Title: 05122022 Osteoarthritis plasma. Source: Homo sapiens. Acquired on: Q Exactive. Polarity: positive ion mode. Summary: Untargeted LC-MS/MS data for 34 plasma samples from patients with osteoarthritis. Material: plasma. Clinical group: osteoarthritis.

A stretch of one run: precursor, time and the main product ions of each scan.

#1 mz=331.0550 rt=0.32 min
mass_to_charge = [56.9653, 109.9913, 112.0070, 125.1074, 142.0176, 144.0334, 156.0333, 164.0231, 172.0283, 181.0649, 182.0123, 183.0444, 197.0593, 199.0757, 200.0227, 201.0547, 207.0438, 213.0543, 217.0872, 225.0548, 231.0658, 243.0656, 251.0341, 261.0757, 269.0446, 287.0552, 305.0657, 331.0535]
h = [15, 2, 2, 6, 3, 2, 2, 3, 3, 6, 2, 2, 3, 10, 3, 4, 3, 3, 3, 35, 2, 23, 5, 4, 18, 39, 8, 100]

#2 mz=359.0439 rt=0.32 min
mass_to_charge = [62.9822, 132.0034, 134.0191, 138.0527, 146.0190, 160.0346, 199.9906, 204.0245, 226.0059, 243.0322, 255.0326, 257.0486, 269.0487, 287.0594, 301.0390, 315.0552, 359.0442]
h = [11, 10, 4, 5, 5, 3, 20, 15, 3, 2, 8, 10, 57, 16, 14, 6, 100]

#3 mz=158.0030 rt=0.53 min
mass_to_charge = [78.9973, 97.0077, 106.9920, 112.1119, 125.0026, 130.0078]
h = [22, 46, 100, 9, 92, 4]

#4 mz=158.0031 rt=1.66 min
mass_to_charge = [78.9973, 97.0077, 106.9920, 125.0026]
h = [22, 48, 100, 88]

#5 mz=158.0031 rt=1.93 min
mass_to_charge = [78.9973, 97.0077, 106.9920, 125.0026]
h = [23, 47, 100, 92]

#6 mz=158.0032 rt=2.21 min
mass_to_charge = [78.9973, 97.0078, 106.9921, 125.0027]
h = [28, 50, 100, 98]

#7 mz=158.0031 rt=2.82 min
mass_to_charge = [78.9973, 97.0078, 106.9921, 125.0027]
h = [22, 46, 100, 91]

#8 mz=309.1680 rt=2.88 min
mass_to_charge = [55.0821, 58.9771, 90.9000, 111.0809, 225.7911, 250.7389, 291.1579, 309.1675]
h = [5, 4, 5, 6, 5, 5, 6, 100]

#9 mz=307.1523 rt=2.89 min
mass_to_charge = [55.9775, 71.0043, 79.8794, 180.7820, 307.1516]
h = [5, 5, 6, 7, 100]

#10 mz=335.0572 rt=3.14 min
mass_to_charge = [52.9807, 314.8082, 314.8392, 335.0604]
h = [4, 7, 5, 100]

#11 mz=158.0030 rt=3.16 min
mass_to_charge = [78.9973, 97.0077, 106.9920, 125.0027, 130.0083]
h = [27, 51, 100, 97, 4]

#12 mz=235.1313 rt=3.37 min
mass_to_charge = [51.0043, 83.9752, 107.0856, 175.1123, 179.0707, 189.1614, 235.1307]
h = [5, 6, 5, 7, 17, 5, 100]

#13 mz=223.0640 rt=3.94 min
mass_to_charge = [109.1014, 112.0816, 119.0859, 165.1275, 209.0103, 223.0634]
h = [28, 12, 17, 21, 24, 100]

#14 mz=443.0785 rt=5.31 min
mass_to_charge = [105.0336, 130.9789, 150.9840, 163.0756, 182.9739, 212.9841, 235.0049, 253.0167, 293.0478, 311.0579, 443.0801]
h = [100, 6, 7, 81, 5, 4, 23, 12, 9, 11, 4]

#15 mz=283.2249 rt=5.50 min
mass_to_charge = [57.0340, 57.0703, 69.0703, 71.0858, 78.0804, 81.0701, 83.0856, 93.0700, 95.0856, 97.0651, 107.0858, 109.1012, 121.1014, 135.1164, 139.1124, 151.9892, 164.1445, 283.2245]
h = [4, 13, 14, 10, 4, 11, 9, 6, 12, 5, 6, 6, 6, 10, 5, 5, 5, 100]

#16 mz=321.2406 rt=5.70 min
mass_to_charge = [50.0100, 63.9574, 67.0547, 80.9531, 95.0858, 123.0426, 126.8290, 284.0955, 315.0021, 315.0353, 321.2406]
h = [5, 5, 8, 6, 6, 8, 6, 6, 15, 8, 100]

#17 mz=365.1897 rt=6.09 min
mass_to_charge = [97.0250, 113.9620, 193.0418, 279.1047, 281.1199, 283.1355, 299.1306, 301.1468, 301.7260, 319.1569, 342.1724]
h = [5, 6, 6, 14, 29, 32, 12, 100, 7, 52, 11]

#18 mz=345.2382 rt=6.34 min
mass_to_charge = [62.9822, 70.0654, 104.9930, 112.0997, 123.0419, 137.0573, 197.0780, 217.0279, 271.1152, 302.0199, 345.2383]
h = [64, 4, 3, 18, 13, 6, 5, 6, 4, 9, 100]

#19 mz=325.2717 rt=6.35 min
mass_to_charge = [64.9215, 69.0705, 123.0420, 123.0803, 142.8901, 148.1050, 214.1520, 314.9861, 315.0180, 325.2724]
h = [5, 5, 7, 10, 5, 6, 6, 7, 18, 100]

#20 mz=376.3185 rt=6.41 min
mass_to_charge = [85.0307, 95.0322, 95.9238, 314.9876, 315.0228, 336.6855, 376.3192]
h = [8, 6, 6, 10, 21, 8, 100]
